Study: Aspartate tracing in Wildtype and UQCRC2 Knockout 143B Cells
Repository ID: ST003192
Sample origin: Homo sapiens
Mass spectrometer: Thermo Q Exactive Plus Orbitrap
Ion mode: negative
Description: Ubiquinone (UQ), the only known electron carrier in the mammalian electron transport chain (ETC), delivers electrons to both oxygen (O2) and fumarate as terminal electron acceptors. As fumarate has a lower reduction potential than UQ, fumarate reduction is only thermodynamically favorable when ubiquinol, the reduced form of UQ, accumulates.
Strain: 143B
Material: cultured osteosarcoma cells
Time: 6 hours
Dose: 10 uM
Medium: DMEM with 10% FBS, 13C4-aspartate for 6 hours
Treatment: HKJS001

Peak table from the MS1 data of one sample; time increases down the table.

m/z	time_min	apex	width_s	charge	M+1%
602.905	11.15	3.3e4	22	-	-
134.035	11.17	1.0e5	7	-	-
136.050	11.17	8.8e4	13	-	-
125.899	11.17	7.3e4	6	-	-
340.992	11.17	3.6e4	20	-	-
189.040	11.17	3.4e4	19	-	-
442.017	11.17	3.4e4	19	-	-
191.107	11.17	2.7e4	9	-	-
255.099	11.17	2.7e4	4	-	-
157.115	11.19	7.2e4	7	-	-
216.918	11.19	4.1e4	18	-	-
97.064	11.19	2.5e4	16	-	-
376.944	11.19	2.3e4	28	-	-
165.054	11.22	3.0e4	32	-	-
174.936	11.24	1.5e5	19	-	-
98.954	11.24	9.4e4	16	-	-
194.936	11.24	8.9e4	19	-	-
458.935	11.24	3.8e4	20	1	14
296.820	11.24	3.6e4	20	-	-
254.903	11.24	3.2e4	18	-	-
252.915	11.24	3.1e4	15	-	-
196.884	11.27	1.2e5	16	-	-
193.026	11.27	1.0e5	42	-	-
194.926	11.27	9.9e4	13	-	-
360.970	11.27	9.3e4	27	-	-
118.941	11.27	8.2e4	18	-	-
404.043	11.27	7.0e4	20	1	12
157.129	11.27	6.5e4	10	-	-
186.077	11.27	4.7e4	12	-	-
138.969	11.27	3.6e4	12	-	-
78.965	11.27	2.7e4	18	-	-
211.169	11.27	2.5e4	15	-	-
177.021	11.29	9.4e4	18	-	-
216.909	11.29	5.1e4	10	-	-
159.893	11.29	2.7e4	9	-	-
308.048	11.29	3.5e4	18	-	-
133.031	11.31	8.0e4	15	-	-
136.939	11.31	4.7e4	18	-	-
290.945	11.31	3.8e4	11	-	-
124.050	11.31	3.6e4	9	-	-
